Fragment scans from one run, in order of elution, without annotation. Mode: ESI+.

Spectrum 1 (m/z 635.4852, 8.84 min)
| m/z | rel. int. |
|---|---|
| 169.0504 | 61 |
| 184.0729 | 59 |
| 197.0802 | 53 |
| 213.0750 | 446 |
| 323.2551 | 101 |
| 395.2762 | 527 |
| 396.2802 | 115 |
| 409.2910 | 164 |
| 423.3080 | 56 |
| 437.3225 | 71 |
| 451.3380 | 114 |
| 465.3551 | 93 |
| 495.3657 | 107 |
| 505.3857 | 75 |
| 506.3921 | 130 |
| 519.4008 | 67 |
| 547.3971 | 999 |
| 548.3994 | 328 |
| 549.4020 | 58 |
| 617.4750 | 305 |
| 618.4800 | 102 |
| 635.4858 | 303 |

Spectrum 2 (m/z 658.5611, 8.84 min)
| m/z | rel. int. |
|---|---|
| 105.0747 | 100 |
| 107.0928 | 137 |
| 109.1039 | 174 |
| 147.1213 | 117 |
| 163.1180 | 134 |
| 177.0852 | 101 |
| 177.1270 | 124 |
| 177.1656 | 106 |
| 199.1348 | 999 |
| 221.1582 | 167 |
| 239.1636 | 499 |
| 240.1630 | 122 |
| 261.2146 | 126 |
| 277.2140 | 300 |
| 305.2460 | 349 |
| 321.2410 | 273 |
| 322.2441 | 173 |
| 395.3010 | 104 |
| 471.3446 | 105 |
| 487.3379 | 118 |
| 489.3171 | 143 |
| 641.4407 | 185 |

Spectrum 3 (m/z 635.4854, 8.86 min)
| m/z | rel. int. |
|---|---|
| 213.0745 | 154 |
| 323.2530 | 40 |
| 337.1606 | 56 |
| 395.2757 | 194 |
| 396.2760 | 43 |
| 409.2921 | 45 |
| 437.3225 | 42 |
| 451.3379 | 35 |
| 465.3547 | 28 |
| 495.3631 | 45 |
| 496.3666 | 22 |
| 505.3888 | 23 |
| 506.3967 | 21 |
| 507.3650 | 999 |
| 508.3689 | 340 |
| 509.3702 | 52 |
| 547.3970 | 246 |
| 548.3992 | 80 |
| 617.4749 | 110 |
| 618.4774 | 48 |
| 635.4866 | 122 |

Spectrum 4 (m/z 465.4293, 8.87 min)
| m/z | rel. int. |
|---|---|
| 95.0895 | 471 |
| 109.1053 | 466 |
| 111.1162 | 314 |
| 119.0864 | 604 |
| 122.1070 | 309 |
| 135.1214 | 999 |
| 163.1218 | 528 |
| 165.1676 | 338 |
| 193.1944 | 371 |
| 199.1118 | 333 |
| 209.1543 | 385 |
| 225.0406 | 523 |
| 239.1639 | 423 |
| 265.2511 | 495 |
| 285.0092 | 466 |
| 310.3161 | 447 |
| 319.3399 | 304 |
| 353.1362 | 309 |
| 353.2732 | 314 |
| 354.3689 | 404 |
| 409.3207 | 357 |
| 419.4332 | 404 |

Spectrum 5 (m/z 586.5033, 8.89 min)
| m/z | rel. int. |
|---|---|
| 107.0913 | 281 |
| 109.1070 | 143 |
| 121.1052 | 125 |
| 131.0902 | 144 |
| 133.1038 | 155 |
| 135.1213 | 237 |
| 149.1366 | 399 |
| 159.1194 | 192 |
| 161.1378 | 157 |
| 163.1520 | 275 |
| 173.1346 | 228 |
| 177.1652 | 114 |
| 183.1390 | 136 |
| 199.1326 | 743 |
| 239.1657 | 743 |
| 243.2115 | 528 |
| 261.2218 | 999 |
| 262.2263 | 360 |
| 277.2132 | 209 |
| 305.2460 | 620 |
| 503.3716 | 139 |
| 558.0094 | 142 |

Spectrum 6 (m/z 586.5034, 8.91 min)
| m/z | rel. int. |
|---|---|
| 107.0917 | 200 |
| 121.1075 | 273 |
| 123.1209 | 224 |
| 131.0907 | 188 |
| 133.1064 | 238 |
| 135.1216 | 231 |
| 147.1194 | 228 |
| 149.1348 | 289 |
| 159.1188 | 231 |
| 161.1337 | 184 |
| 163.1505 | 312 |
| 175.1502 | 219 |
| 177.1650 | 195 |
| 199.1363 | 684 |
| 233.2280 | 188 |
| 239.1628 | 608 |
| 243.2111 | 542 |
| 261.2216 | 999 |
| 262.2264 | 195 |
| 277.2166 | 191 |
| 305.2485 | 546 |
| 558.0131 | 463 |

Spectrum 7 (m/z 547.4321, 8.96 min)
| m/z | rel. int. |
|---|---|
| 157.1046 | 154 |
| 193.1565 | 155 |
| 207.1763 | 137 |
| 217.1187 | 137 |
| 235.2001 | 160 |
| 239.1611 | 203 |
| 242.2938 | 139 |
| 267.2405 | 135 |
| 267.2663 | 315 |
| 289.1347 | 175 |
| 298.3461 | 173 |
| 307.2258 | 459 |
| 308.2344 | 144 |
| 321.2355 | 307 |
| 339.2671 | 142 |
| 418.3444 | 474 |
| 459.3416 | 999 |
| 460.3448 | 503 |
| 479.4357 | 168 |
| 494.0013 | 149 |
| 530.4335 | 149 |
| 547.4318 | 533 |

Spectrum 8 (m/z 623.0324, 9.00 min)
| m/z | rel. int. |
|---|---|
| 204.9739 | 39 |
| 269.9361 | 38 |
| 289.9412 | 65 |
| 291.9399 | 39 |
| 329.9580 | 53 |
| 331.9520 | 116 |
| 351.9585 | 83 |
| 393.9701 | 246 |
| 395.9644 | 54 |
| 413.9759 | 147 |
| 415.9715 | 112 |
| 455.9883 | 174 |
| 457.9839 | 57 |
| 475.9919 | 184 |
| 477.9880 | 377 |
| 478.9807 | 40 |
| 540.0043 | 999 |
| 541.0096 | 112 |
| 558.0161 | 350 |
| 559.0153 | 45 |
| 620.7063 | 57 |
| 623.0323 | 937 |

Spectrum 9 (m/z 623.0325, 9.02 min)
| m/z | rel. int. |
|---|---|
| 287.9465 | 51 |
| 289.9415 | 67 |
| 290.9277 | 40 |
| 291.9371 | 50 |
| 329.9564 | 37 |
| 331.9537 | 96 |
| 351.9605 | 81 |
| 353.9532 | 53 |
| 393.9689 | 221 |
| 413.9768 | 123 |
| 415.9716 | 140 |
| 455.9860 | 177 |
| 457.9823 | 72 |
| 475.9926 | 218 |
| 477.9884 | 402 |
| 478.9890 | 47 |
| 540.0054 | 999 |
| 541.0067 | 156 |
| 558.0151 | 280 |
| 620.7036 | 60 |
| 623.0318 | 990 |

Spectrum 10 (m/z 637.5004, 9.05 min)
| m/z | rel. int. |
|---|---|
| 153.0549 | 65 |
| 154.0620 | 89 |
| 169.0498 | 133 |
| 184.0707 | 154 |
| 197.0783 | 74 |
| 213.0748 | 999 |
| 214.0765 | 72 |
| 323.2561 | 149 |
| 339.2118 | 83 |
| 395.2757 | 652 |
| 396.2803 | 121 |
| 409.2893 | 168 |
| 423.3069 | 98 |
| 437.3246 | 79 |
| 465.3533 | 166 |
| 466.3588 | 65 |
| 495.3643 | 103 |
| 507.3655 | 68 |
| 535.3943 | 101 |
| 619.4884 | 149 |
| 620.4939 | 71 |
| 637.4984 | 332 |

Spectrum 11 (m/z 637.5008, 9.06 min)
| m/z | rel. int. |
|---|---|
| 153.0554 | 137 |
| 154.0633 | 125 |
| 169.0492 | 156 |
| 184.0717 | 146 |
| 197.0788 | 76 |
| 213.0743 | 999 |
| 214.0786 | 75 |
| 279.2296 | 67 |
| 297.1669 | 85 |
| 323.2559 | 163 |
| 339.2156 | 66 |
| 395.2750 | 663 |
| 396.2814 | 165 |
| 409.2909 | 138 |
| 423.3085 | 131 |
| 437.3212 | 159 |
| 465.3536 | 199 |
| 495.3616 | 81 |
| 507.3638 | 496 |
| 508.3687 | 177 |
| 619.4886 | 127 |
| 637.5011 | 362 |

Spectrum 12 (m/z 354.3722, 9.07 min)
| m/z | rel. int. |
|---|---|
| 102.0964 | 30 |
| 103.1021 | 9 |
| 107.0980 | 11 |
| 109.0751 | 8 |
| 109.1035 | 10 |
| 114.0951 | 19 |
| 116.1097 | 28 |
| 144.1354 | 7 |
| 148.0897 | 8 |
| 156.1420 | 7 |
| 161.1363 | 8 |
| 163.1530 | 8 |
| 200.2011 | 8 |
| 214.1970 | 15 |
| 228.2529 | 8 |
| 270.2724 | 7 |
| 285.2003 | 8 |
| 336.3548 | 15 |
| 337.3387 | 7 |
| 352.3535 | 51 |
| 352.3966 | 24 |
| 354.3720 | 999 |

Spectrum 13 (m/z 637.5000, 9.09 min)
| m/z | rel. int. |
|---|---|
| 213.0751 | 38 |
| 296.1825 | 29 |
| 337.1631 | 48 |
| 395.2758 | 62 |
| 479.3688 | 25 |
| 507.3652 | 999 |
| 508.3680 | 267 |
| 509.3715 | 52 |
| 619.4879 | 54 |
| 620.4952 | 24 |
| 637.5012 | 130 |

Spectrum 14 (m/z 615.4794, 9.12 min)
| m/z | rel. int. |
|---|---|
| 169.0489 | 51 |
| 177.0911 | 999 |
| 178.0936 | 92 |
| 179.1087 | 29 |
| 193.1214 | 465 |
| 194.1261 | 33 |
| 195.0672 | 94 |
| 197.0836 | 27 |
| 209.1535 | 20 |
| 223.0632 | 66 |
| 237.1425 | 22 |
| 241.0721 | 59 |
| 265.1775 | 29 |
| 309.1996 | 96 |
| 337.2337 | 194 |
| 338.2327 | 42 |
| 469.3541 | 71 |
| 470.3528 | 25 |

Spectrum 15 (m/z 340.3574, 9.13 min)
| m/z | rel. int. |
|---|---|
| 338.3433 | 13 |
| 340.3560 | 999 |

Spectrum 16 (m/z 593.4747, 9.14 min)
| m/z | rel. int. |
|---|---|
| 169.0501 | 483 |
| 253.1376 | 74 |
| 279.2280 | 51 |
| 293.1356 | 84 |
| 295.1887 | 56 |
| 351.2486 | 614 |
| 352.2533 | 117 |
| 356.3892 | 94 |
| 365.2609 | 150 |
| 379.2763 | 50 |
| 393.2946 | 116 |
| 421.3229 | 132 |
| 422.3362 | 49 |
| 451.3353 | 125 |
| 452.3398 | 76 |
| 463.3371 | 999 |
| 464.3411 | 309 |
| 465.3425 | 78 |
| 575.4634 | 236 |
| 576.4667 | 92 |
| 590.6536 | 92 |
| 593.4773 | 221 |

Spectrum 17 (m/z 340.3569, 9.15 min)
| m/z | rel. int. |
|---|---|
| 338.3421 | 15 |
| 340.3567 | 999 |

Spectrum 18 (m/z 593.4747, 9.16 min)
| m/z | rel. int. |
|---|---|
| 169.0500 | 29 |
| 293.1362 | 75 |
| 351.2503 | 92 |
| 352.2585 | 20 |
| 356.3922 | 23 |
| 451.3377 | 33 |
| 463.3386 | 999 |
| 464.3433 | 325 |
| 465.3494 | 42 |
| 575.4659 | 79 |
| 576.4675 | 23 |
| 593.4752 | 104 |

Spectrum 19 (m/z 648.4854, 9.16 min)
| m/z | rel. int. |
|---|---|
| 188.1089 | 161 |
| 190.1243 | 698 |
| 245.1186 | 401 |
| 246.1219 | 136 |
| 276.1588 | 182 |
| 286.1429 | 999 |
| 287.1457 | 253 |
| 304.1523 | 530 |
| 322.1672 | 425 |
| 323.1682 | 142 |
| 332.2173 | 110 |
| 350.1620 | 202 |
| 360.2204 | 145 |
| 378.2256 | 616 |
| 379.2328 | 142 |
| 406.2226 | 255 |
| 407.2206 | 103 |
| 434.2921 | 215 |
| 462.2835 | 165 |
| 490.3504 | 114 |
| 519.3653 | 170 |
| 648.4852 | 154 |

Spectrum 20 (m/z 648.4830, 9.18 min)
| m/z | rel. int. |
|---|---|
| 188.1085 | 146 |
| 190.1230 | 304 |
| 217.1229 | 130 |
| 226.1198 | 91 |
| 245.1136 | 198 |
| 258.1514 | 115 |
| 263.1255 | 178 |
| 276.1602 | 145 |
| 286.1425 | 999 |
| 287.1506 | 106 |
| 304.1535 | 456 |
| 305.1559 | 98 |
| 322.1649 | 390 |
| 323.1778 | 88 |
| 350.1606 | 265 |
| 378.2268 | 257 |
| 406.2234 | 132 |
| 434.2865 | 146 |
| 490.3602 | 104 |
| 519.3666 | 741 |
| 520.3653 | 163 |
| 648.4843 | 173 |

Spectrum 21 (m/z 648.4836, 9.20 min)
| m/z | rel. int. |
|---|---|
| 188.1105 | 107 |
| 190.1257 | 531 |
| 191.1248 | 143 |
| 218.1271 | 81 |
| 226.1259 | 124 |
| 245.1201 | 408 |
| 276.1587 | 273 |
| 286.1439 | 999 |
| 287.1455 | 298 |
| 304.1546 | 795 |
| 305.1512 | 154 |
| 322.1646 | 458 |
| 323.1617 | 84 |
| 350.1635 | 357 |
| 360.2101 | 85 |
| 378.2269 | 316 |
| 406.2220 | 194 |
| 434.2922 | 233 |
| 462.2864 | 169 |
| 490.3471 | 186 |
| 519.3612 | 337 |
| 648.4741 | 198 |

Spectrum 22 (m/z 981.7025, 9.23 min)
| m/z | rel. int. |
|---|---|
| 589.3667 | 204 |
| 669.4700 | 278 |
| 682.4729 | 164 |
| 724.4975 | 230 |
| 740.5223 | 168 |
| 741.5015 | 380 |
| 742.4767 | 197 |
| 753.5142 | 181 |
| 765.5184 | 210 |
| 780.5966 | 170 |
| 781.5172 | 413 |
| 782.5134 | 219 |
| 794.5137 | 166 |
| 805.5180 | 160 |
| 851.5864 | 198 |
| 875.6010 | 356 |
| 876.5976 | 234 |
| 893.6215 | 999 |
| 894.6202 | 514 |
| 895.6324 | 370 |
| 963.6913 | 228 |
| 981.7068 | 450 |

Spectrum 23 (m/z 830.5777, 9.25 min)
| m/z | rel. int. |
|---|---|
| 288.1631 | 41 |
| 295.1146 | 47 |
| 297.1362 | 35 |
| 305.1722 | 32 |
| 306.1693 | 45 |
| 307.1747 | 31 |
| 316.1583 | 46 |
| 332.1414 | 32 |
| 334.1644 | 245 |
| 335.1685 | 51 |
| 352.1747 | 83 |
| 353.1790 | 73 |
| 486.2736 | 33 |
| 658.4316 | 48 |
| 659.4333 | 30 |
| 710.5308 | 42 |
| 718.4458 | 43 |
| 769.5594 | 33 |
| 770.5534 | 155 |
| 771.5627 | 113 |
| 828.5563 | 110 |
| 830.5753 | 999 |

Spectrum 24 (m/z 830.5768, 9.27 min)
| m/z | rel. int. |
|---|---|
| 131.0495 | 28 |
| 242.1555 | 22 |
| 243.1425 | 26 |
| 260.1677 | 27 |
| 270.1497 | 25 |
| 271.1509 | 32 |
| 288.1587 | 52 |
| 295.1132 | 23 |
| 306.1676 | 48 |
| 316.1564 | 52 |
| 334.1674 | 144 |
| 335.1642 | 43 |
| 352.1729 | 101 |
| 599.4100 | 24 |
| 658.4241 | 64 |
| 659.4279 | 50 |
| 718.4484 | 39 |
| 719.4565 | 28 |
| 770.5543 | 180 |
| 771.5551 | 87 |
| 828.5574 | 55 |
| 830.5761 | 999 |

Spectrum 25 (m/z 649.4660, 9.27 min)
| m/z | rel. int. |
|---|---|
| 167.0735 | 61 |
| 190.1246 | 47 |
| 195.0670 | 38 |
| 213.0764 | 355 |
| 214.0810 | 47 |
| 229.0748 | 49 |
| 286.1428 | 110 |
| 294.1309 | 66 |
| 304.1568 | 86 |
| 365.1873 | 44 |
| 378.2313 | 79 |
| 406.2165 | 42 |
| 423.2026 | 40 |
| 425.2162 | 67 |
| 535.3305 | 61 |
| 536.3341 | 53 |
| 537.3367 | 225 |
| 538.3406 | 61 |
| 589.4417 | 64 |
| 590.4481 | 47 |
| 647.4460 | 330 |
| 649.4673 | 999 |

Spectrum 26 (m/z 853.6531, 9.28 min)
| m/z | rel. int. |
|---|---|
| 121.1082 | 104 |
| 225.1451 | 58 |
| 242.1520 | 86 |
| 260.1682 | 104 |
| 270.1451 | 68 |
| 288.1633 | 152 |
| 306.1721 | 179 |
| 307.1698 | 139 |
| 316.1535 | 276 |
| 334.1641 | 972 |
| 335.1641 | 147 |
| 352.1741 | 999 |
| 353.1769 | 171 |
| 354.1745 | 84 |
| 355.0698 | 59 |
| 394.1921 | 66 |
| 464.3050 | 120 |
| 519.3464 | 63 |
| 530.3673 | 66 |
| 538.3886 | 70 |
| 752.5582 | 91 |
| 853.6571 | 251 |

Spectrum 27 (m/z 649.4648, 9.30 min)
| m/z | rel. int. |
|---|---|
| 167.0717 | 71 |
| 185.0838 | 31 |
| 195.0661 | 69 |
| 213.0775 | 545 |
| 214.0789 | 63 |
| 286.1427 | 48 |
| 294.1340 | 38 |
| 304.1500 | 31 |
| 305.1696 | 47 |
| 365.1930 | 47 |
| 423.1987 | 49 |
| 425.2125 | 32 |
| 477.3138 | 96 |
| 478.3202 | 35 |
| 535.3220 | 169 |
| 536.3226 | 75 |
| 537.3392 | 146 |
| 538.3438 | 50 |
| 589.4401 | 162 |
| 590.4535 | 48 |
| 647.4534 | 347 |
| 649.4645 | 999 |

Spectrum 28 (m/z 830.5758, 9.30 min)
| m/z | rel. int. |
|---|---|
| 242.1576 | 52 |
| 243.1371 | 42 |
| 260.1692 | 61 |
| 270.1436 | 61 |
| 288.1557 | 95 |
| 306.1650 | 41 |
| 316.1569 | 82 |
| 332.1505 | 39 |
| 334.1657 | 166 |
| 335.1702 | 66 |
| 350.1618 | 66 |
| 352.1758 | 150 |
| 353.1810 | 70 |
| 486.2845 | 66 |
| 658.4269 | 76 |
| 710.5383 | 44 |
| 718.4494 | 48 |
| 719.4541 | 40 |
| 770.5527 | 214 |
| 771.5486 | 69 |
| 828.5495 | 99 |
| 830.5771 | 999 |

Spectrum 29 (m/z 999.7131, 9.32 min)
| m/z | rel. int. |
|---|---|
| 181.0477 | 215 |
| 317.2067 | 223 |
| 321.1672 | 185 |
| 335.2164 | 238 |
| 429.2618 | 200 |
| 433.2574 | 193 |
| 463.2627 | 193 |
| 505.2759 | 296 |
| 561.3607 | 197 |
| 587.3542 | 195 |
| 599.3878 | 296 |
| 605.3680 | 229 |
| 627.3859 | 199 |
| 645.3964 | 205 |
| 727.4858 | 192 |
| 729.4880 | 183 |
| 823.5412 | 324 |
| 824.5377 | 231 |
| 893.6174 | 223 |
| 911.6212 | 999 |
| 912.6280 | 423 |
| 999.7084 | 563 |

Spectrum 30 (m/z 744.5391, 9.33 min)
| m/z | rel. int. |
|---|---|
| 216.1425 | 32 |
| 244.1333 | 25 |
| 245.1391 | 24 |
| 251.0925 | 34 |
| 262.1413 | 50 |
| 280.1533 | 41 |
| 290.1353 | 74 |
| 303.1570 | 25 |
| 305.1713 | 62 |
| 308.1480 | 202 |
| 309.1505 | 62 |
| 460.2697 | 49 |
| 520.2874 | 26 |
| 572.3914 | 154 |
| 573.3903 | 60 |
| 605.5441 | 21 |
| 632.4117 | 102 |
| 633.4159 | 28 |
| 684.5184 | 224 |
| 685.5228 | 90 |
| 742.5201 | 124 |
| 744.5385 | 999 |

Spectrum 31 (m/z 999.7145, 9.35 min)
| m/z | rel. int. |
|---|---|
| 335.2161 | 333 |
| 453.3077 | 252 |
| 557.3514 | 289 |
| 629.3704 | 659 |
| 630.3679 | 297 |
| 669.4053 | 559 |
| 686.4704 | 302 |
| 699.4542 | 255 |
| 717.4583 | 269 |
| 739.4780 | 354 |
| 740.4738 | 303 |
| 757.4894 | 580 |
| 758.4921 | 289 |
| 763.4684 | 360 |
| 781.4857 | 757 |
| 782.4804 | 396 |
| 823.5339 | 432 |
| 851.5677 | 485 |
| 869.5792 | 380 |
| 911.6387 | 999 |
| 912.6310 | 555 |
| 999.7107 | 765 |

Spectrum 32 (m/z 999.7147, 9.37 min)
| m/z | rel. int. |
|---|---|
| 335.2168 | 427 |
| 405.2289 | 529 |
| 445.2565 | 437 |
| 587.3553 | 286 |
| 605.3694 | 352 |
| 629.3666 | 684 |
| 669.4052 | 446 |
| 670.3942 | 393 |
| 685.4634 | 399 |
| 699.4462 | 407 |
| 739.4703 | 447 |
| 740.4687 | 303 |
| 757.4854 | 491 |
| 759.5027 | 313 |
| 781.4943 | 352 |
| 783.4902 | 448 |
| 869.5697 | 311 |
| 871.5946 | 532 |
| 872.5967 | 304 |
| 911.6257 | 833 |
| 912.6192 | 381 |
| 999.7145 | 999 |

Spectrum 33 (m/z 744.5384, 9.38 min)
| m/z | rel. int. |
|---|---|
| 208.2049 | 21 |
| 216.1029 | 42 |
| 234.1465 | 28 |
| 244.1323 | 33 |
| 251.0922 | 85 |
| 262.1167 | 23 |
| 262.1429 | 33 |
| 264.2683 | 29 |
| 280.1569 | 30 |
| 308.1485 | 201 |
| 309.1477 | 44 |
| 460.2647 | 26 |
| 572.3889 | 75 |
| 573.3890 | 41 |
| 630.3923 | 35 |
| 632.4146 | 114 |
| 633.4151 | 40 |
| 684.5184 | 195 |
| 685.5244 | 63 |
| 686.5179 | 29 |
| 742.5234 | 78 |
| 744.5410 | 999 |

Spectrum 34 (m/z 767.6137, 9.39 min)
| m/z | rel. int. |
|---|---|
| 182.0845 | 65 |
| 184.0758 | 120 |
| 210.0815 | 57 |
| 218.1587 | 80 |
| 234.1475 | 105 |
| 244.1353 | 142 |
| 262.1486 | 199 |
| 263.1421 | 96 |
| 265.1793 | 61 |
| 280.1554 | 118 |
| 290.1372 | 147 |
| 306.1346 | 132 |
| 308.1485 | 999 |
| 309.1526 | 212 |
| 326.1545 | 165 |
| 411.3652 | 57 |
| 474.3762 | 60 |
| 512.3702 | 77 |
| 670.5151 | 57 |
| 734.6011 | 66 |
| 750.5919 | 63 |
| 767.6099 | 124 |

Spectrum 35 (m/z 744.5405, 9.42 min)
| m/z | rel. int. |
|---|---|
| 216.1051 | 79 |
| 251.0879 | 163 |
| 260.1261 | 52 |
| 262.1505 | 51 |
| 280.1514 | 63 |
| 290.1390 | 73 |
| 306.1321 | 44 |
| 308.1469 | 127 |
| 570.3891 | 53 |
| 603.5388 | 76 |
| 604.5280 | 50 |
| 605.5331 | 58 |
| 631.3796 | 57 |
| 632.4148 | 122 |
| 633.4075 | 59 |
| 666.5263 | 52 |
| 682.5134 | 86 |
| 684.5123 | 122 |
| 688.5219 | 80 |
| 741.5718 | 60 |
| 742.5157 | 210 |
| 744.5395 | 999 |

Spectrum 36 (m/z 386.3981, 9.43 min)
| m/z | rel. int. |
|---|---|
| 96.0966 | 22 |
| 267.2655 | 29 |
| 282.2733 | 30 |
| 282.3167 | 573 |
| 283.3186 | 93 |
| 284.3298 | 999 |
| 285.3354 | 175 |
| 300.3248 | 635 |
| 301.3307 | 136 |
| 302.3304 | 32 |
| 338.3791 | 59 |
| 368.3882 | 154 |
| 369.3958 | 45 |
| 384.4017 | 20 |

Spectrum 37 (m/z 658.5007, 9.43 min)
| m/z | rel. int. |
|---|---|
| 147.1210 | 13 |
| 189.1238 | 9 |
| 225.0767 | 12 |
| 227.0927 | 17 |
| 265.1219 | 8 |
| 302.1018 | 9 |
| 320.1049 | 8 |
| 322.1277 | 13 |
| 416.2365 | 13 |
| 432.2320 | 37 |
| 433.2425 | 11 |
| 434.2491 | 115 |
| 435.2492 | 40 |
| 436.2603 | 8 |
| 544.3580 | 67 |
| 545.3610 | 24 |
| 546.3762 | 283 |
| 547.3787 | 101 |
| 548.3776 | 18 |
| 549.3958 | 8 |
| 656.4880 | 128 |
| 658.5045 | 999 |

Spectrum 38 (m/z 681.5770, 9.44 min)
| m/z | rel. int. |
|---|---|
| 107.0915 | 60 |
| 125.1030 | 67 |
| 133.0914 | 130 |
| 156.1133 | 62 |
| 163.1147 | 117 |
| 189.1230 | 60 |
| 190.1257 | 110 |
| 191.1281 | 68 |
| 192.1397 | 233 |
| 195.1191 | 65 |
| 218.1175 | 69 |
| 234.1156 | 61 |
| 236.1334 | 136 |
| 262.1121 | 77 |
| 264.1231 | 999 |
| 265.1291 | 219 |
| 280.1195 | 99 |
| 282.1332 | 512 |
| 283.1384 | 72 |
| 283.1750 | 111 |
| 327.2021 | 96 |
| 679.4839 | 69 |

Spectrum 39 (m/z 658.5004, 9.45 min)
| m/z | rel. int. |
|---|---|
| 109.1057 | 13 |
| 167.1482 | 7 |
| 179.0790 | 7 |
| 225.0755 | 11 |
| 227.0918 | 13 |
| 264.1200 | 7 |
| 265.1315 | 7 |
| 304.1146 | 7 |
| 320.1092 | 8 |
| 322.1275 | 23 |
| 391.2480 | 7 |
| 416.2357 | 19 |
| 434.2480 | 116 |
| 435.2539 | 31 |
| 544.3685 | 18 |
| 546.3758 | 326 |
| 547.3221 | 9 |
| 547.3771 | 97 |
| 548.3979 | 9 |
| 641.4440 | 7 |
| 656.4908 | 25 |
| 658.5015 | 999 |

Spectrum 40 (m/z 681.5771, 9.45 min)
| m/z | rel. int. |
|---|---|
| 100.0655 | 70 |
| 133.0910 | 164 |
| 164.1272 | 62 |
| 165.0604 | 74 |
| 177.1108 | 72 |
| 190.1272 | 110 |
| 192.1414 | 235 |
| 220.1016 | 71 |
| 236.1279 | 135 |
| 237.1358 | 73 |
| 238.1466 | 63 |
| 262.1053 | 125 |
| 263.1064 | 65 |
| 264.1250 | 999 |
| 265.1271 | 278 |
| 280.1154 | 101 |
| 282.1315 | 580 |
| 283.1354 | 145 |
| 283.1816 | 200 |
| 383.2448 | 138 |
| 678.7123 | 66 |
| 679.4904 | 85 |

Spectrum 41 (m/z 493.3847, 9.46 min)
| m/z | rel. int. |
|---|---|
| 109.1066 | 76 |
| 138.0570 | 87 |
| 180.1722 | 66 |
| 185.1288 | 63 |
| 232.1768 | 68 |
| 269.1322 | 163 |
| 284.3265 | 144 |
| 300.3241 | 73 |
| 316.8296 | 71 |
| 336.8011 | 94 |
| 340.3926 | 91 |
| 349.2797 | 79 |
| 354.8192 | 88 |
| 381.2569 | 738 |
| 382.2689 | 355 |
| 426.8390 | 66 |
| 493.3846 | 999 |

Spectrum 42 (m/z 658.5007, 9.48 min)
| m/z | rel. int. |
|---|---|
| 110.1084 | 34 |
| 195.1160 | 39 |
| 225.0772 | 30 |
| 227.0958 | 42 |
| 237.0720 | 24 |
| 265.1234 | 32 |
| 320.1123 | 36 |
| 322.1260 | 42 |
| 370.2172 | 28 |
| 416.2429 | 23 |
| 434.2513 | 166 |
| 471.2245 | 24 |
| 487.3432 | 26 |
| 544.3591 | 122 |
| 545.3646 | 47 |
| 546.3243 | 33 |
| 546.3756 | 356 |
| 547.3780 | 40 |
| 548.3813 | 26 |
| 549.3480 | 52 |
| 656.4865 | 165 |
| 658.4991 | 999 |

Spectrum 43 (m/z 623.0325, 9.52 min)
| m/z | rel. int. |
|---|---|
| 289.9421 | 94 |
| 290.9299 | 51 |
| 291.9376 | 48 |
| 331.9545 | 135 |
| 351.9624 | 98 |
| 353.9530 | 57 |
| 373.9644 | 75 |
| 393.9698 | 215 |
| 413.9771 | 148 |
| 415.9706 | 140 |
| 416.9619 | 46 |
| 455.9862 | 205 |
| 457.9868 | 69 |
| 475.9927 | 216 |
| 477.9887 | 404 |
| 478.9898 | 63 |
| 540.0054 | 939 |
| 541.0091 | 92 |
| 558.0153 | 394 |
| 602.0240 | 42 |
| 620.7075 | 104 |
| 623.0316 | 999 |

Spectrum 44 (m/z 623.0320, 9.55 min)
| m/z | rel. int. |
|---|---|
| 289.9432 | 84 |
| 290.9219 | 55 |
| 291.9399 | 56 |
| 331.9533 | 128 |
| 333.9482 | 56 |
| 351.9594 | 85 |
| 353.9546 | 68 |
| 391.9764 | 51 |
| 393.9683 | 199 |
| 413.9749 | 175 |
| 415.9714 | 93 |
| 455.9850 | 230 |
| 457.9794 | 73 |
| 475.9947 | 210 |
| 477.9874 | 428 |
| 478.9863 | 55 |
| 540.0051 | 999 |
| 541.0063 | 122 |
| 558.0171 | 380 |
| 620.7072 | 103 |
| 621.5070 | 61 |
| 623.0334 | 970 |

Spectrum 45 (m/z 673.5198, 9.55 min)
| m/z | rel. int. |
|---|---|
| 177.0904 | 999 |
| 178.0914 | 60 |
| 179.1079 | 32 |
| 193.1216 | 349 |
| 194.1214 | 31 |
| 265.1782 | 250 |
| 266.1801 | 50 |
| 337.2360 | 339 |
| 338.2339 | 76 |
| 353.2606 | 23 |
| 425.3234 | 62 |
| 497.3799 | 57 |
| 498.3875 | 20 |

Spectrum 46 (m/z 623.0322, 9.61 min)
| m/z | rel. int. |
|---|---|
| 247.9332 | 57 |
| 287.9448 | 49 |
| 289.9424 | 87 |
| 291.9397 | 72 |
| 331.9522 | 138 |
| 351.9599 | 79 |
| 353.9541 | 84 |
| 373.9623 | 55 |
| 393.9690 | 244 |
| 413.9771 | 194 |
| 415.9738 | 165 |
| 416.9702 | 57 |
| 455.9860 | 197 |
| 457.9803 | 69 |
| 475.9961 | 214 |
| 477.9886 | 497 |
| 478.9891 | 82 |
| 540.0054 | 999 |
| 541.0110 | 119 |
| 558.0176 | 417 |
| 620.7049 | 118 |
| 623.0330 | 936 |

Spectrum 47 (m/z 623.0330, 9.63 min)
| m/z | rel. int. |
|---|---|
| 248.9832 | 48 |
| 269.9364 | 51 |
| 287.9469 | 68 |
| 289.9416 | 68 |
| 290.9269 | 51 |
| 291.9340 | 54 |
| 292.9253 | 49 |
| 329.9579 | 54 |
| 331.9526 | 148 |
| 351.9588 | 113 |
| 393.9680 | 313 |
| 413.9744 | 186 |
| 415.9728 | 120 |
| 455.9881 | 248 |
| 457.9785 | 68 |
| 475.9925 | 251 |
| 477.9884 | 399 |
| 478.9870 | 47 |
| 540.0057 | 999 |
| 541.0051 | 102 |
| 558.0182 | 344 |
| 623.0315 | 705 |

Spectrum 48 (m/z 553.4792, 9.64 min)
| m/z | rel. int. |
|---|---|
| 223.0712 | 29 |
| 268.2678 | 37 |
| 296.3311 | 62 |
| 298.2808 | 32 |
| 385.2829 | 73 |
| 387.3076 | 30 |
| 453.1868 | 28 |
| 550.5955 | 94 |
| 551.6394 | 31 |
| 553.4769 | 999 |

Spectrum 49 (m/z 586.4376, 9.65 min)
| m/z | rel. int. |
|---|---|
| 282.1577 | 31 |
| 306.1234 | 66 |
| 324.2058 | 25 |
| 362.1854 | 189 |
| 363.1910 | 40 |
| 418.2490 | 455 |
| 419.2548 | 106 |
| 474.3121 | 999 |
| 475.3135 | 338 |
| 476.3192 | 54 |
| 530.3766 | 229 |
| 531.3808 | 104 |
| 532.3839 | 29 |
| 558.0154 | 32 |
| 586.4349 | 51 |

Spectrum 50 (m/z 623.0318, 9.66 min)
| m/z | rel. int. |
|---|---|
| 125.9958 | 48 |
| 289.9417 | 89 |
| 290.9225 | 70 |
| 329.9542 | 50 |
| 331.9563 | 110 |
| 349.9610 | 54 |
| 351.9620 | 107 |
| 353.9544 | 53 |
| 393.9703 | 174 |
| 395.9675 | 54 |
| 413.9772 | 131 |
| 415.9762 | 162 |
| 455.9874 | 201 |
| 457.9842 | 59 |
| 475.9951 | 162 |
| 477.9879 | 389 |
| 478.9838 | 51 |
| 540.0063 | 999 |
| 541.0106 | 161 |
| 558.0175 | 373 |
| 559.0212 | 58 |
| 623.0327 | 884 |

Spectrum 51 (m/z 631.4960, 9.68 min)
| m/z | rel. int. |
|---|---|
| 226.0975 | 21 |
| 306.1237 | 25 |
| 362.1895 | 47 |
| 418.2519 | 214 |
| 419.2511 | 57 |
| 474.3134 | 999 |
| 475.3134 | 335 |
| 476.3239 | 50 |
| 530.3776 | 676 |
| 531.3771 | 229 |
| 532.3727 | 69 |
| 586.4348 | 289 |
| 587.4469 | 118 |
| 588.4444 | 42 |

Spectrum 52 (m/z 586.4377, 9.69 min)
| m/z | rel. int. |
|---|---|
| 148.1283 | 36 |
| 166.1661 | 35 |
| 189.0806 | 40 |
| 233.0991 | 35 |
| 279.0905 | 43 |
| 306.1277 | 35 |
| 333.2099 | 32 |
| 334.2678 | 34 |
| 342.2134 | 38 |
| 362.1880 | 293 |
| 418.1940 | 41 |
| 418.2534 | 483 |
| 418.3559 | 37 |
| 419.2465 | 124 |
| 419.3376 | 37 |
| 474.3094 | 999 |
| 475.3111 | 345 |
| 530.3757 | 180 |
| 531.3755 | 96 |
| 558.0235 | 32 |
| 559.0035 | 39 |
| 586.4360 | 82 |

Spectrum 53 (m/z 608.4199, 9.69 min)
| m/z | rel. int. |
|---|---|
| 97.1095 | 41 |
| 121.1113 | 46 |
| 159.0832 | 49 |
| 225.1569 | 46 |
| 267.2715 | 57 |
| 273.2603 | 44 |
| 282.3214 | 102 |
| 296.3312 | 86 |
| 298.0822 | 41 |
| 323.2969 | 43 |
| 323.3363 | 79 |
| 338.3731 | 49 |
| 340.4010 | 46 |
| 352.3799 | 52 |
| 352.4065 | 41 |
| 356.3855 | 58 |
| 490.5420 | 40 |
| 504.3941 | 40 |
| 555.5325 | 44 |
| 590.6312 | 39 |
| 606.6555 | 999 |
| 608.4181 | 754 |

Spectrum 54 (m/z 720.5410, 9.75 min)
| m/z | rel. int. |
|---|---|
| 234.1470 | 52 |
| 235.1370 | 59 |
| 262.1524 | 45 |
| 278.1339 | 177 |
| 306.1353 | 60 |
| 324.1414 | 294 |
| 384.1559 | 111 |
| 390.2654 | 102 |
| 391.2690 | 43 |
| 436.2672 | 160 |
| 437.2758 | 52 |
| 452.3045 | 51 |
| 496.2875 | 313 |
| 497.2953 | 93 |
| 548.3975 | 77 |
| 548.4351 | 61 |
| 549.3970 | 79 |
| 608.4131 | 507 |
| 609.4168 | 179 |
| 610.4127 | 44 |
| 718.4502 | 49 |
| 720.5414 | 999 |

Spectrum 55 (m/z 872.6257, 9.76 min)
| m/z | rel. int. |
|---|---|
| 118.0923 | 30 |
| 161.0988 | 25 |
| 229.1382 | 21 |
| 270.1483 | 47 |
| 275.2001 | 21 |
| 316.1520 | 30 |
| 318.1663 | 36 |
| 323.1182 | 43 |
| 362.1571 | 62 |
| 363.1607 | 27 |
| 363.1895 | 22 |
| 380.1689 | 114 |
| 700.4714 | 53 |
| 744.5816 | 22 |
| 760.4858 | 23 |
| 760.5272 | 30 |
| 761.5126 | 26 |
| 762.4880 | 20 |
| 812.5986 | 99 |
| 813.6157 | 96 |
| 870.6034 | 161 |
| 872.6211 | 999 |

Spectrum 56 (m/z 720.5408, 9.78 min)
| m/z | rel. int. |
|---|---|
| 234.1488 | 89 |
| 260.1255 | 74 |
| 262.1439 | 46 |
| 278.1370 | 155 |
| 288.1224 | 44 |
| 306.1358 | 81 |
| 324.1462 | 232 |
| 372.2657 | 42 |
| 390.2627 | 85 |
| 392.2776 | 53 |
| 436.2689 | 124 |
| 452.2943 | 59 |
| 454.2846 | 51 |
| 478.2739 | 40 |
| 496.2892 | 245 |
| 497.2971 | 47 |
| 498.2941 | 46 |
| 548.3774 | 66 |
| 608.4187 | 470 |
| 609.4257 | 161 |
| 623.3854 | 38 |
| 720.5433 | 999 |

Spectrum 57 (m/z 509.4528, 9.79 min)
| m/z | rel. int. |
|---|---|
| 200.2371 | 6 |
| 256.3036 | 41 |
| 282.3176 | 7 |
| 283.2637 | 6 |
| 284.3303 | 30 |
| 285.3456 | 7 |
| 338.3786 | 31 |
| 339.3860 | 8 |
| 340.3886 | 6 |
| 341.2720 | 16 |
| 342.2644 | 9 |
| 356.3273 | 6 |
| 356.3882 | 214 |
| 357.3928 | 39 |
| 506.5668 | 9 |
| 509.4535 | 999 |

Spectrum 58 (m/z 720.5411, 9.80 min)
| m/z | rel. int. |
|---|---|
| 206.0803 | 72 |
| 234.1447 | 108 |
| 260.1337 | 203 |
| 262.1445 | 134 |
| 278.1353 | 216 |
| 280.1520 | 150 |
| 306.1290 | 108 |
| 324.1404 | 195 |
| 346.2746 | 138 |
| 372.2559 | 133 |
| 373.2565 | 80 |
| 390.2644 | 154 |
| 392.2771 | 86 |
| 436.2643 | 234 |
| 496.2903 | 384 |
| 497.2831 | 114 |
| 511.2674 | 59 |
| 548.3959 | 82 |
| 551.3339 | 75 |
| 608.4124 | 481 |
| 609.4243 | 244 |
| 720.5444 | 999 |

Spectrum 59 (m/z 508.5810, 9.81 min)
| m/z | rel. int. |
|---|---|
| 133.1040 | 7 |
| 256.2963 | 28 |
| 257.3005 | 5 |
| 282.3154 | 6 |
| 284.3282 | 38 |
| 300.3302 | 7 |
| 338.3774 | 17 |
| 340.3788 | 6 |
| 341.2659 | 10 |
| 356.3887 | 93 |
| 357.3865 | 30 |
| 506.5613 | 15 |
| 508.5796 | 999 |

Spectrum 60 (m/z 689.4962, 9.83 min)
| m/z | rel. int. |
|---|---|
| 178.0628 | 19 |
| 203.1005 | 19 |
| 222.1100 | 29 |
| 240.0593 | 28 |
| 241.0729 | 21 |
| 315.1432 | 19 |
| 353.1167 | 22 |
| 379.3150 | 27 |
| 447.2337 | 20 |
| 460.2574 | 21 |
| 465.2420 | 103 |
| 466.2479 | 41 |
| 467.2445 | 20 |
| 577.3745 | 287 |
| 578.3786 | 95 |
| 579.3715 | 24 |
| 591.4320 | 20 |
| 686.4545 | 42 |
| 686.5614 | 24 |
| 687.4477 | 46 |
| 687.5330 | 24 |
| 689.4948 | 999 |

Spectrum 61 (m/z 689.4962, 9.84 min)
| m/z | rel. int. |
|---|---|
| 123.1217 | 42 |
| 147.1201 | 51 |
| 169.0544 | 76 |
| 189.1288 | 61 |
| 195.0624 | 52 |
| 219.1222 | 45 |
| 241.0711 | 101 |
| 307.2636 | 52 |
| 308.2725 | 55 |
| 335.1171 | 44 |
| 465.2454 | 153 |
| 466.2456 | 53 |
| 467.2632 | 110 |
| 574.3352 | 46 |
| 577.3761 | 363 |
| 578.3834 | 165 |
| 579.3857 | 138 |
| 580.3841 | 98 |
| 686.4427 | 90 |
| 686.6296 | 42 |
| 687.4381 | 78 |
| 689.4967 | 999 |

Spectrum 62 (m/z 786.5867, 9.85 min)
| m/z | rel. int. |
|---|---|
| 119.0914 | 15 |
| 135.1129 | 15 |
| 173.1564 | 15 |
| 184.0744 | 396 |
| 185.0756 | 28 |
| 261.2212 | 26 |
| 363.1852 | 15 |
| 376.2396 | 17 |
| 385.2996 | 18 |
| 432.2050 | 17 |
| 492.3821 | 15 |
| 493.3945 | 17 |
| 496.4927 | 15 |
| 529.3390 | 17 |
| 562.3215 | 39 |
| 618.4215 | 15 |
| 672.4376 | 51 |
| 673.4449 | 41 |
| 674.4547 | 158 |
| 675.4641 | 59 |
| 784.5659 | 151 |
| 786.5891 | 999 |

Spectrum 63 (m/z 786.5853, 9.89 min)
| m/z | rel. int. |
|---|---|
| 95.0919 | 25 |
| 124.0909 | 44 |
| 133.1057 | 20 |
| 184.0754 | 436 |
| 185.0794 | 18 |
| 279.1469 | 30 |
| 297.0988 | 19 |
| 302.1447 | 28 |
| 392.2291 | 24 |
| 421.2541 | 40 |
| 511.3619 | 32 |
| 512.3662 | 26 |
| 544.3419 | 22 |
| 551.3387 | 42 |
| 562.3350 | 19 |
| 568.4328 | 51 |
| 672.4454 | 49 |
| 673.4302 | 32 |
| 674.4609 | 175 |
| 675.4537 | 64 |
| 784.5728 | 152 |
| 786.5882 | 999 |

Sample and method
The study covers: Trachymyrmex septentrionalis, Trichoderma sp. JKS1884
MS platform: maXis
Treatment: Trichoderma sp. JKS1884
Time: day 4
Material: fungus garden
Extract: dichloromethane:methanol 2:1
Title: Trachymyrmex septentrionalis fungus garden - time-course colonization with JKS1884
